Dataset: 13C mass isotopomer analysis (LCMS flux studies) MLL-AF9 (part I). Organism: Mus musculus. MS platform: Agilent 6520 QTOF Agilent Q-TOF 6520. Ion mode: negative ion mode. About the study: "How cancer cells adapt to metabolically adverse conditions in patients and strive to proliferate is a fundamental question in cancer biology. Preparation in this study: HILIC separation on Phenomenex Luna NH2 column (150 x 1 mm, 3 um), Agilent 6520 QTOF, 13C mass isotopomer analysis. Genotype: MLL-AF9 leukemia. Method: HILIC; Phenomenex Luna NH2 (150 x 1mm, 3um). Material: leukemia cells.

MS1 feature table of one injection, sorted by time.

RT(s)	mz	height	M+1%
763	317.094	1.8e3	-
763	638.216	1.4e3	43
764	388.130	2.5e3	-
764	276.930	1.9e3	-
764	285.098	1.3e3	-
765	306.074	1.6e3	-
766	769.535	1.7e3	-
767	796.544	4.7e3	-
767	345.088	3.8e3	-
767	331.102	2.8e3	-
767	640.278	2.0e3	36
767	389.121	1.9e3	-
767	470.253	1.8e3	29
767	444.232	1.3e3	-
768	249.030	5.3e3	-
768	795.550	4.8e3	-
768	314.905	1.7e3	-
768	136.935	1.3e3	-
769	820.580	2.1e3	65
769	522.111	1.9e3	51
769	329.091	1.7e3	-
769	304.063	1.4e3	-
770	797.547	2.3e3	-
770	423.091	1.5e3	-
770	503.269	1.5e3	-
770	248.042	1.4e3	-
771	274.051	3.0e3	-
771	465.144	2.2e3	30
771	487.277	1.7e3	-
771	330.077	1.6e3	-
771	489.272	1.3e3	-
772	271.156	1.9e3	-
775	346.995	2.5e3	-
775	213.969	1.8e3	-
776	309.029	4.9e3	-
776	154.011	4.6e3	-
776	211.969	4.5e3	-
776	331.011	3.0e3	-
776	117.011	3.0e3	-
776	891.606	2.9e3	57
776	116.013	1.7e3	-
776	305.027	1.6e3	-
777	71.014	5.8e3	-
777	117.009	2.4e3	-
777	865.590	1.3e3	53
777	974.393	1.3e3	54
777	487.283	1.3e3	-
780	323.046	5.8e3	-
782	208.009	1.8e3	-
782	465.164	1.2e3	-
783	353.034	4.5e3	19
783	375.018	1.9e3	-
783	219.975	1.5e3	-
784	333.057	3.9e3	-
785	905.621	2.9e3	61
785	170.033	2.7e3	-
785	319.092	2.2e3	-
785	188.002	1.9e3	-
785	923.503	1.7e3	-
786	359.043	5.1e3	18
786	188.000	1.8e3	-
787	169.030	2.1e3	-
791	225.985	5.5e3	-
791	227.985	2.8e3	-
792	306.076	2.4e3	-
792	136.890	1.2e3	-
793	217.002	1.7e3	-
795	505.063	1.5e3	-
795	582.518	1.4e3	-
797	637.224	2.2e3	-
797	577.500	1.9e3	-
797	821.569	1.7e3	-
798	134.894	2.6e3	-
798	578.506	2.2e3	57
798	465.154	1.6e3	-
798	810.528	1.5e3	-
798	288.066	1.5e3	-
799	470.252	1.9e3	-
799	637.217	1.9e3	-
799	261.053	1.8e3	-
799	210.930	1.8e3	-
799	162.836	1.6e3	-
800	388.130	2.4e3	-
800	160.838	1.9e3	-
800	284.052	1.7e3	-
800	330.076	1.6e3	-
801	260.021	3.0e3	-
801	328.047	2.2e3	-
801	579.046	1.9e3	-
801	778.019	1.7e3	39
801	580.045	1.7e3	-
802	698.076	3.5e3	41
802	489.274	1.4e3	-
804	547.080	3.2e3	32
804	546.069	2.0e3	-
804	376.120	2.0e3	-
805	487.099	4.9e3	27
805	603.018	1.2e3	-
806	428.025	4.2e3	22
806	217.009	1.3e3	-
808	576.497	4.2e3	-
808	271.104	3.2e3	-
808	207.068	2.0e3	-
808	401.046	1.4e3	-
809	918.334	1.3e3	47
810	286.911	1.2e3	-
811	195.810	1.6e3	-
811	147.046	1.4e3	-
811	1051.531	1.4e3	119
812	162.838	2.1e3	-
812	276.049	1.6e3	-
813	637.221	2.2e3	-
813	326.035	1.5e3	-
813	248.044	1.5e3	-
813	445.133	1.3e3	-
814	580.513	1.8e3	-
814	285.097	1.2e3	-
815	465.147	2.1e3	-
815	317.094	1.8e3	-
815	330.085	1.7e3	-
815	760.511	1.5e3	46
815	234.922	1.4e3	-
816	367.242	2.4e3	29
816	261.057	2.0e3	-
816	333.106	1.3e3	-
817	389.124	2.0e3	-
817	472.244	1.6e3	-
817	330.081	1.6e3	-
817	174.106	1.4e3	-
818	329.088	1.7e3	-
819	208.933	4.8e3	-
819	271.156	2.3e3	-
819	522.107	1.6e3	-
820	174.953	1.8e3	-
820	313.905	1.4e3	-
820	316.065	1.3e3	-
822	331.918	1.9e3	-
822	486.248	1.5e3	-
822	445.131	1.5e3	-
823	694.893	4.5e3	73
823	210.932	3.2e3	-
823	712.881	2.5e3	118
824	274.051	3.1e3	-
824	522.111	1.9e3	55
824	444.236	1.5e3	-
824	415.177	1.3e3	-
825	320.091	2.3e3	-
825	248.040	1.9e3	-
825	517.262	1.4e3	-
825	422.108	1.2e3	-
826	378.133	6.0e3	19
826	444.132	3.6e3	-
826	316.061	1.3e3	-
826	673.479	1.3e3	-
827	470.254	3.0e3	-
827	302.146	1.6e3	-
827	274.139	1.6e3	-
827	333.105	1.3e3	-
828	347.093	2.5e3	-
828	304.063	1.7e3	-
828	198.954	1.6e3	-
828	513.292	1.6e3	-
829	253.048	2.8e3	-
829	261.055	1.9e3	-
829	472.247	1.7e3	-
829	489.270	1.7e3	-
830	257.924	4.9e3	-
830	260.919	2.7e3	-
830	160.841	2.3e3	-
830	389.120	1.9e3	-
830	932.443	1.8e3	100
830	515.151	1.4e3	-
830	458.219	1.3e3	-
831	249.032	5.9e3	-
831	360.139	1.4e3	-
831	579.075	1.4e3	-
831	1108.282	1.3e3	-
832	327.031	3.5e3	-
832	515.279	2.2e3	-
832	159.844	1.2e3	-
833	388.131	3.4e3	-
833	331.103	3.0e3	-
833	580.257	2.1e3	-
833	637.226	2.1e3	-
833	423.092	1.9e3	-
833	329.921	1.7e3	-
833	431.172	1.4e3	-
833	177.025	1.4e3	-
833	415.175	1.3e3	-
834	345.088	4.7e3	-
834	873.438	2.4e3	86
834	248.044	1.7e3	-
834	217.006	1.4e3	-
834	372.133	1.4e3	-
835	904.969	6.0e3	-
835	364.115	1.6e3	-
835	276.048	1.5e3	-
835	911.468	1.3e3	104
836	332.915	3.2e3	-
836	1086.029	3.2e3	130
